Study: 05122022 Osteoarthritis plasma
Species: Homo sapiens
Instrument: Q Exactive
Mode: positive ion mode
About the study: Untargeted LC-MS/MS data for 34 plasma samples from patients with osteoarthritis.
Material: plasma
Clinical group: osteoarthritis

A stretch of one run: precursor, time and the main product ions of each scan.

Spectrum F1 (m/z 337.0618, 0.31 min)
62.982[3];132.003[17];138.053[7];146.019[6];160.035[3];164.029[3];175.045[9];178.009[5];203.077[14];204.024[27];217.056[7];221.053[2];221.087[5];233.051[5];247.067[7];261.046[3];279.057[16];337.062[100]

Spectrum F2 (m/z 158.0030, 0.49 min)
78.997[24];97.008[42];106.992[100];112.112[2];125.003[84];130.008[3];158.003[3]

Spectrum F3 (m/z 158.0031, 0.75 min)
78.997[21];97.008[49];106.992[100];125.003[95];129.979[2];130.008[3];158.003[3]

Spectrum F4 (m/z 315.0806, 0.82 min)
109.971[8];149.060[12];182.042[8];211.830[8];313.267[22];315.081[100]

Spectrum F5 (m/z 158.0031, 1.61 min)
78.997[23];97.008[45];106.992[100];111.968[2];125.003[90];130.008[4];158.003[3]

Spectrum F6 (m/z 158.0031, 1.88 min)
78.997[20];97.008[49];106.992[100];125.003[94];130.008[3];148.018[2];158.003[3]

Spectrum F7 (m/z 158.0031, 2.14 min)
78.997[22];97.008[48];106.992[100];125.003[92];130.008[3];158.003[3]

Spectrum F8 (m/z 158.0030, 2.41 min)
78.997[19];97.008[45];106.992[100];125.003[94];130.008[3];158.003[2]

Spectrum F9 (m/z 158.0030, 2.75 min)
78.997[26];97.008[48];106.992[100];125.003[86];130.008[2];148.018[3];158.003[4]

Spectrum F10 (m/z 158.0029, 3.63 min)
78.997[21];97.008[48];106.992[100];125.003[95];129.978[2];148.018[3];158.003[4]

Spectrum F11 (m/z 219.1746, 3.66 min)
152.979[4];203.144[13];219.175[100]

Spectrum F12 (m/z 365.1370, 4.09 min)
94.946[4];126.053[100];167.086[85];168.089[5];224.825[4];240.232[69];262.214[86];307.272[98];331.758[5];365.135[22]

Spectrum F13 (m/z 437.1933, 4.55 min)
55.963[4];135.878[5];140.934[5];161.846[4];437.193[100]

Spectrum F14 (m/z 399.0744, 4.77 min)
56.040[4];105.034[33];149.060[88];149.963[5];167.120[5];179.002[50];187.026[5];197.012[100];215.023[20];251.021[6];267.055[35];267.079[5];371.080[20];399.076[55]

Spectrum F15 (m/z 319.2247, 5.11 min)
62.051[4];65.013[4];72.950[4];317.159[4];319.224[100]

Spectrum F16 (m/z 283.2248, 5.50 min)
55.055[5];57.070[5];69.070[6];71.086[8];83.086[5];95.086[10];97.064[5];123.081[5];257.802[5];283.224[100]

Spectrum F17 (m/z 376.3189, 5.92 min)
124.051[5];125.095[5];141.940[5];143.831[5];155.828[5];360.226[5];376.319[100]
